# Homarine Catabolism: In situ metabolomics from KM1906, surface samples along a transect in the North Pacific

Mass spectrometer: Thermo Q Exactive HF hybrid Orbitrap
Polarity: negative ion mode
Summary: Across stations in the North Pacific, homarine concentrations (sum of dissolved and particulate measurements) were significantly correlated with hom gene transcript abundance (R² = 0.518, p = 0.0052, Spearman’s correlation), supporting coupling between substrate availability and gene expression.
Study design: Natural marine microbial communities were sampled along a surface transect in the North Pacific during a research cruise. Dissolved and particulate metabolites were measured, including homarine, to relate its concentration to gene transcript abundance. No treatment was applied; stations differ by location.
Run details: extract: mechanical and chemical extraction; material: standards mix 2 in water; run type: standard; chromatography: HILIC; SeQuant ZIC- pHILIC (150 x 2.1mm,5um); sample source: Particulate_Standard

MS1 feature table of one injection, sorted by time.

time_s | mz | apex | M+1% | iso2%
625 | 61.017 | 2.5e5 | - | -
625 | 61.115 | 1.4e5 | - | -
625 | 212.876 | 1.3e5 | - | -
625 | 150.067 | 8.1e4 | - | -
625 | 168.050 | 4.7e4 | - | -
627 | 188.064 | 2.2e5 | - | -
627 | 395.013 | 1.9e5 | - | -
627 | 286.912 | 1.8e5 | - | -
627 | 196.903 | 1.0e5 | - | -
627 | 294.889 | 8.0e4 | - | -
627 | 72.992 | 6.5e4 | - | -
628 | 95.975 | 3.1e5 | - | -
628 | 143.071 | 2.3e5 | - | -
628 | 201.040 | 8.7e4 | - | -
628 | 129.018 | 6.8e4 | - | -
629 | 107.035 | 3.5e5 | - | -
629 | 120.056 | 1.6e5 | - | -
629 | 100.039 | 8.4e4 | - | -
629 | 95.024 | 7.0e4 | - | -
629 | 336.899 | 6.8e4 | - | -
629 | 107.043 | 6.5e4 | - | -
629 | 175.954 | 4.7e4 | - | -
630 | 121.051 | 1.5e5 | - | -
630 | 299.025 | 1.5e5 | - | -
630 | 118.040 | 7.6e4 | - | -
630 | 270.066 | 5.4e4 | - | -
631 | 212.235 | 2.3e5 | - | -
631 | 136.936 | 9.7e4 | - | -
631 | 95.028 | 9.1e4 | - | -
631 | 78.918 | 8.2e4 | - | -
631 | 340.050 | 5.4e4 | - | -
632 | 211.911 | 2.6e5 | - | -
632 | 377.002 | 1.3e5 | - | -
632 | 446.994 | 7.7e4 | - | -
633 | 165.019 | 3.7e5 | - | -
633 | 61.018 | 2.1e5 | - | -
633 | 114.935 | 7.8e4 | - | -
633 | 227.202 | 6.7e4 | - | -
634 | 155.946 | 3.6e5 | 17 | -
634 | 227.022 | 1.3e5 | - | -
